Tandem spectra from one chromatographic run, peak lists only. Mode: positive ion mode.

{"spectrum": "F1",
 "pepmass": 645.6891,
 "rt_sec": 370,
 "m_z": [548.333, 349.231, 349.169, 118.121, 556.340, 435.166, 476.266, 428.206, 379.240, 281.166, 422.372, 346.112, 549.342, 302.962, 120.126, 250.149, 586.862, 254.095],
 "h": [100, 32, 27, 26, 24, 24, 21, 20, 20, 19, 19, 18, 17, 16, 15, 15, 15, 15]}

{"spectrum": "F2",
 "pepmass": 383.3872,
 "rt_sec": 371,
 "m_z": [347.218, 348.220, 329.205],
 "h": [100, 23, 3]}

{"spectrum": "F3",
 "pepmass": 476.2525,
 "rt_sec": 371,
 "m_z": [474.016, 474.323, 297.333, 304.197, 474.422, 182.083, 312.069, 159.109, 175.106, 340.165, 418.252, 441.270, 455.205, 143.087, 352.069, 425.383, 236.127, 377.149],
 "h": [100, 11, 6, 5, 5, 5, 5, 5, 5, 5, 5, 5, 5, 5, 5, 5, 5, 5]}

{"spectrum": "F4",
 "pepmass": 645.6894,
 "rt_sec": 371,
 "m_z": [548.334, 435.162, 549.329, 408.173, 643.371, 401.224, 265.159, 444.772, 287.214, 604.749, 643.845, 493.246, 340.664, 528.293, 118.122, 193.075, 391.164, 442.282],
 "h": [100, 57, 43, 32, 32, 31, 30, 29, 28, 28, 28, 27, 27, 27, 26, 26, 26, 26]}

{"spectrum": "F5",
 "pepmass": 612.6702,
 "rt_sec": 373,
 "m_z": [258.147, 355.222, 259.149, 229.106, 281.174, 356.225, 134.097, 220.166, 238.174, 260.152, 277.156, 132.081, 426.866, 357.238, 548.328, 119.072, 187.825, 255.986],
 "h": [100, 27, 20, 7, 7, 7, 6, 5, 5, 4, 4, 4, 4, 4, 4, 3, 3, 3]}

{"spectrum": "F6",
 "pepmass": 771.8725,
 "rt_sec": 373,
 "m_z": [634.336, 304.152, 317.209, 729.427, 618.705, 597.348, 548.328, 476.014, 181.101, 768.400, 159.084, 410.209, 279.128, 447.184, 413.059, 449.298, 306.112, 491.766],
 "h": [100, 73, 68, 68, 58, 57, 55, 54, 53, 53, 51, 51, 50, 50, 49, 49, 47, 47]}

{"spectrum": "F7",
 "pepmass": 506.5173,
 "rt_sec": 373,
 "m_z": [504.326, 227.200, 375.659, 325.659, 368.321, 393.190, 148.078, 239.099, 318.087, 330.235, 445.307, 248.946, 364.027, 365.153, 273.117, 377.211, 391.263, 434.272],
 "h": [100, 72, 70, 68, 67, 67, 66, 66, 66, 64, 64, 63, 63, 62, 61, 59, 59, 59]}

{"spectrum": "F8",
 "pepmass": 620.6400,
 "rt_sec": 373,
 "m_z": [281.170, 355.168, 271.118, 95.088, 403.715, 528.787, 381.167, 266.116, 367.181, 526.338, 336.224, 176.097, 318.236, 518.547, 534.336, 209.187, 296.141, 393.261],
 "h": [100, 94, 83, 77, 77, 77, 76, 75, 75, 70, 69, 68, 68, 68, 68, 66, 65, 65]}

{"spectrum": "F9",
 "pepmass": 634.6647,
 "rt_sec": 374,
 "m_z": [369.177, 370.178, 210.146, 288.155, 280.130, 632.344, 273.115, 258.145, 512.233, 134.097, 631.865, 312.177, 230.154, 450.235, 259.157, 297.197, 323.233, 496.226],
 "h": [100, 33, 32, 29, 20, 15, 14, 12, 12, 12, 12, 10, 9, 9, 9, 9, 9, 8]}

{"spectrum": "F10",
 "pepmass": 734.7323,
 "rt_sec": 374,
 "m_z": [633.316, 672.363, 673.357, 634.314, 732.409, 690.334, 716.353, 550.275, 469.187, 388.206, 138.084, 390.228, 370.149, 717.350, 516.569, 303.087, 548.337, 469.245],
 "h": [100, 90, 54, 33, 33, 29, 29, 28, 26, 24, 22, 22, 21, 21, 21, 20, 20, 20]}

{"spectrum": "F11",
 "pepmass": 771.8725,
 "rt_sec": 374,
 "m_z": [634.348, 769.410, 769.365, 575.365, 729.437, 657.395, 339.208, 613.380, 196.005, 223.128, 231.155, 403.159, 404.663, 182.075, 185.138, 328.195, 359.240, 372.296],
 "h": [100, 93, 83, 81, 79, 76, 73, 68, 67, 67, 67, 67, 67, 65, 65, 65, 65, 65]}

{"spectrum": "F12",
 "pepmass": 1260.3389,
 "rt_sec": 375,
 "m_z": [734.362, 735.366, 736.370, 548.332, 635.343, 737.371],
 "h": [100, 40, 13, 5, 3, 3]}

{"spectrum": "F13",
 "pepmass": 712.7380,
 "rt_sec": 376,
 "m_z": [228.099, 220.167, 246.112, 565.318, 694.367, 685.431, 131.045, 283.140, 318.168, 248.159, 573.281, 685.004, 221.173, 160.077, 345.300, 482.273, 199.112, 400.307],
 "h": [100, 87, 38, 30, 30, 25, 25, 24, 24, 23, 20, 20, 19, 19, 19, 18, 18, 18]}

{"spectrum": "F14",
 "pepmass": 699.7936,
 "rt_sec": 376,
 "m_z": [681.436, 682.435, 340.166, 228.153, 186.146, 634.341, 384.196, 281.172, 172.129, 635.344, 185.091, 549.316, 341.269, 454.280, 109.099, 547.275, 512.250, 607.600],
 "h": [100, 57, 43, 40, 35, 33, 32, 27, 25, 25, 24, 24, 24, 24, 23, 23, 23, 23]}

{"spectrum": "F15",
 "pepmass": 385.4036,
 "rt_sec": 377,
 "m_z": [349.234, 350.235, 235.129, 383.196, 331.219, 351.237, 343.148, 347.212, 274.767, 372.998, 258.123, 306.209, 313.695, 367.158, 179.000, 346.717, 383.259, 139.107],
 "h": [100, 31, 25, 9, 8, 7, 7, 6, 6, 5, 5, 5, 5, 5, 5, 5, 5, 5]}

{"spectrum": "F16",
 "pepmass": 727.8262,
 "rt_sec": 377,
 "m_z": [444.087, 246.101, 213.087, 185.137, 237.159, 312.164, 373.079, 154.124, 208.029, 222.931, 341.204, 708.379, 278.088, 287.139, 295.121, 350.234, 694.415, 137.059],
 "h": [100, 88, 69, 67, 67, 67, 67, 66, 64, 62, 62, 62, 61, 61, 61, 60, 60, 58]}

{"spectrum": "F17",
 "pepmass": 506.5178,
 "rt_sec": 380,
 "m_z": [470.285, 504.250, 471.286, 504.295, 424.341, 450.193, 404.365, 207.129, 142.078, 196.173, 432.028, 322.103, 437.750, 213.047, 476.206, 311.080, 445.704, 472.194],
 "h": [100, 48, 46, 45, 42, 33, 29, 24, 23, 23, 22, 22, 22, 21, 21, 20, 20, 20]}

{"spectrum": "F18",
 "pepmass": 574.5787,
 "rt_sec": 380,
 "m_z": [281.180, 345.159, 542.275, 572.320, 373.191, 442.693, 433.187, 237.113, 255.153, 265.140, 238.085, 407.229, 447.273, 471.260, 550.614, 235.117, 248.206, 381.182],
 "h": [100, 88, 86, 70, 66, 59, 55, 54, 53, 53, 52, 52, 51, 51, 50, 49, 49, 49]}

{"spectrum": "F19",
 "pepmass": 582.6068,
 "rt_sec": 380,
 "m_z": [335.158, 355.161, 455.211, 513.391, 580.299, 299.168, 381.668, 210.089, 209.075, 267.165, 159.127, 541.274, 210.164, 338.194, 235.100, 355.206, 218.154, 393.182],
 "h": [100, 54, 35, 32, 31, 30, 30, 28, 27, 27, 26, 26, 26, 26, 25, 25, 25, 25]}

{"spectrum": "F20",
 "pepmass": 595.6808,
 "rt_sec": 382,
 "m_z": [244.131, 383.208, 317.116, 63.973, 355.223, 509.277, 321.204, 367.276, 546.815, 328.700, 395.945, 567.290, 156.074, 301.140, 472.539, 509.359, 562.282, 579.506],
 "h": [100, 52, 48, 41, 41, 40, 38, 38, 37, 36, 35, 35, 34, 34, 33, 33, 33, 33]}

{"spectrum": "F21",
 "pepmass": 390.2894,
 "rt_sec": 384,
 "m_z": [352.119, 388.097, 354.116, 353.123, 355.119, 357.123, 350.242, 356.116, 195.118, 201.049, 318.137, 107.853, 361.242, 335.141, 223.023, 207.903, 107.045, 227.197],
 "h": [100, 71, 58, 24, 23, 8, 7, 7, 7, 6, 5, 5, 5, 5, 5, 5, 4, 4]}

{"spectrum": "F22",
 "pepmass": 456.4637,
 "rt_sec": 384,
 "m_z": [380.219, 237.094, 367.013, 428.048, 420.049, 392.086, 419.253, 139.099, 196.061, 381.220, 162.090, 391.924, 167.062, 160.084, 172.117, 309.176, 369.012, 167.008],
 "h": [100, 34, 25, 25, 22, 21, 20, 19, 16, 15, 15, 15, 14, 13, 13, 13, 13, 13]}

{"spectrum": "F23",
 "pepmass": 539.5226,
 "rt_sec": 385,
 "m_z": [205.121, 281.171, 172.086, 187.109, 494.261, 282.176, 206.126, 291.030, 498.994, 414.277, 201.111, 405.219, 426.175, 85.948, 158.073, 536.292, 149.099, 420.130],
 "h": [100, 27, 17, 14, 11, 11, 11, 9, 9, 9, 9, 8, 8, 8, 8, 8, 8, 8]}

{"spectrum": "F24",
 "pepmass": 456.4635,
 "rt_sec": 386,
 "m_z": [380.218, 381.222, 237.095, 420.041, 234.047, 422.018, 162.084, 254.950, 382.228, 388.095, 228.233, 238.073, 359.251, 173.126, 332.858, 157.040, 229.078, 392.204],
 "h": [100, 34, 31, 30, 24, 22, 17, 16, 16, 16, 15, 14, 13, 13, 13, 13, 13, 13]}

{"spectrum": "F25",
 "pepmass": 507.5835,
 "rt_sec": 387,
 "m_z": [478.272, 421.225, 281.168, 470.392, 488.416, 308.262, 386.335, 309.258, 484.325, 166.089, 122.138, 471.405, 138.130, 175.111, 439.146, 112.043, 307.115, 404.352],
 "h": [100, 84, 71, 70, 68, 64, 60, 50, 50, 49, 48, 48, 46, 46, 46, 45, 45, 45]}

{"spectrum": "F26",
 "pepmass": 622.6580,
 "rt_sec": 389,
 "m_z": [363.210, 355.163, 548.335, 364.216, 158.971, 290.175, 267.110, 620.327, 313.269, 156.079, 281.166, 341.270, 107.117, 291.185, 324.654, 620.171, 183.088, 210.149],
 "h": [100, 50, 47, 32, 28, 22, 20, 20, 17, 17, 17, 16, 16, 15, 15, 15, 15, 15]}

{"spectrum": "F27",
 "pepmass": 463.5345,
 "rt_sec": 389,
 "m_z": [157.020, 430.053, 192.997, 431.044, 429.052, 384.065, 461.256, 178.091, 199.096, 363.209, 281.173, 155.027, 188.062, 338.172, 127.037, 153.157, 99.018, 271.059],
 "h": [100, 87, 75, 74, 71, 65, 64, 63, 59, 59, 56, 52, 52, 52, 50, 49, 48, 48]}

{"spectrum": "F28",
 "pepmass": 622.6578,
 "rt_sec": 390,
 "m_z": [363.212, 355.162, 290.172, 548.328, 244.135, 364.218, 341.269, 364.283, 356.164, 441.198, 268.119, 523.279, 250.924, 204.138, 576.778, 541.421, 156.077, 184.118],
 "h": [100, 33, 27, 20, 12, 12, 11, 11, 11, 11, 10, 10, 9, 9, 9, 9, 9, 9]}

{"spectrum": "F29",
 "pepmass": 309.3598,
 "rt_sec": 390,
 "m_z": [277.178, 137.061, 278.182, 161.093, 119.083, 249.185, 307.227, 138.062, 109.060, 249.219, 140.052, 157.073, 169.869, 193.129, 295.193, 152.943, 145.101, 156.024],
 "h": [100, 29, 21, 11, 11, 11, 10, 8, 7, 7, 7, 6, 6, 6, 6, 6, 6, 6]}

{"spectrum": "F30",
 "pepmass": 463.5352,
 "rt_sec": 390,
 "m_z": [430.047, 192.996, 236.060, 432.044, 261.083, 428.056, 377.195, 388.045, 429.053, 271.206, 302.073, 128.069, 226.079, 414.306, 108.960, 165.062, 205.083, 199.093],
 "h": [100, 39, 30, 28, 28, 28, 27, 27, 27, 26, 26, 25, 24, 23, 23, 22, 22, 22]}

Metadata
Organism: Cyanobacteria
Instrument: maXis
Preparation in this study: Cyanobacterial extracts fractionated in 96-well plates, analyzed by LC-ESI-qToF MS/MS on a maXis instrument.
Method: LC-ESI-qToF MS/MS, maXis
Data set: Cyanobacteria
Accession: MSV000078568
